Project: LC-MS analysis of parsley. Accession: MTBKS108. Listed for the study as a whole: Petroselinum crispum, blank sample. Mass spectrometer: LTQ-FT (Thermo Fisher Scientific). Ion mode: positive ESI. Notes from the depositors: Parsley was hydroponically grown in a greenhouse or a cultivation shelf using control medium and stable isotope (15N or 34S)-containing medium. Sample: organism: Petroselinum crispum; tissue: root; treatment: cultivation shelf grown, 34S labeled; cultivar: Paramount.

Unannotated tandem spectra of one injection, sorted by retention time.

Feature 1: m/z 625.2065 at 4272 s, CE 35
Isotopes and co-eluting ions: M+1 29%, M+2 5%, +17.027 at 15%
masses = [363.2175, 381.1852, 477.3782, 487.1298, 564.0892, 578.2935, 579.3843, 587.6404, 607.0071, 615.7828]
heights = [32, 14, 59, 37, 19, 15, 27, 27, 100, 24]

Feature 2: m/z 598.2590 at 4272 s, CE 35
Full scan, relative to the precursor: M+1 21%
masses = [523.3355, 524.3655, 566.3879, 567.3633, 580.3339, 581.3984]
heights = [8, 9, 43, 100, 4, 7]

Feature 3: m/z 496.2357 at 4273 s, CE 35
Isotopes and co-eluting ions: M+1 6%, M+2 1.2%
masses = [217.0660, 218.1576, 243.2072, 253.0497, 277.1270, 366.1368, 367.1300, 477.2781, 478.2246]
heights = [33, 6, 9, 11, 6, 100, 37, 9, 8]

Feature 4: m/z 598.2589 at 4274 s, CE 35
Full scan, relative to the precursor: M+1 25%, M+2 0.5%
masses = [523.2861, 524.3491, 566.3400, 567.3729]
heights = [9, 8, 50, 100]

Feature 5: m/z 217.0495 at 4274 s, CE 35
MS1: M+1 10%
masses = [173.0370, 189.0289, 202.0123, 203.0171]
heights = [13, 5, 100, 8]

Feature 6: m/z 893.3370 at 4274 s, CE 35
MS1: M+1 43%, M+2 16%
masses = [374.7543, 433.4958, 534.5276, 640.9596, 710.2421, 745.2101, 746.5744, 813.4683, 833.8266, 874.0605]
heights = [43, 47, 33, 50, 33, 47, 100, 43, 47, 47]

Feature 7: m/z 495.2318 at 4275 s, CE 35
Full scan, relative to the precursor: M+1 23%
masses = [217.0468, 243.2380, 253.0580, 277.1784, 366.1421, 367.1984, 477.2642, 478.2301]
heights = [33, 9, 14, 6, 100, 30, 8, 7]

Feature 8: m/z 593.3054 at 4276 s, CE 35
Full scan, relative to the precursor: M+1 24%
masses = [217.0597, 225.1377, 251.0840, 272.1696, 341.3202, 375.2197, 389.2410, 463.7817, 464.3848, 576.3358]
heights = [26, 16, 17, 40, 47, 100, 18, 24, 79, 18]

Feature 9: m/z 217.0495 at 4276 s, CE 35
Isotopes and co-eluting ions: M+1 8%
masses = [173.1449, 189.1458, 202.0702]
heights = [13, 5, 100]

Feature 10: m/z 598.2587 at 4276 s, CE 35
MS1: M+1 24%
masses = [523.2435, 524.3351, 566.3295, 567.3388, 581.3532]
heights = [10, 9, 51, 100, 4]

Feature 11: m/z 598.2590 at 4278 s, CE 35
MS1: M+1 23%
masses = [523.3792, 566.3363]
heights = [8, 100]

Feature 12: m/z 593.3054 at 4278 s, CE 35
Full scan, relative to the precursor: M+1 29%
masses = [217.0919, 225.1408, 251.1067, 272.1169, 341.1836, 375.2917, 389.1848, 463.7438, 464.3954, 576.3439]
heights = [24, 20, 17, 41, 51, 100, 15, 23, 78, 16]
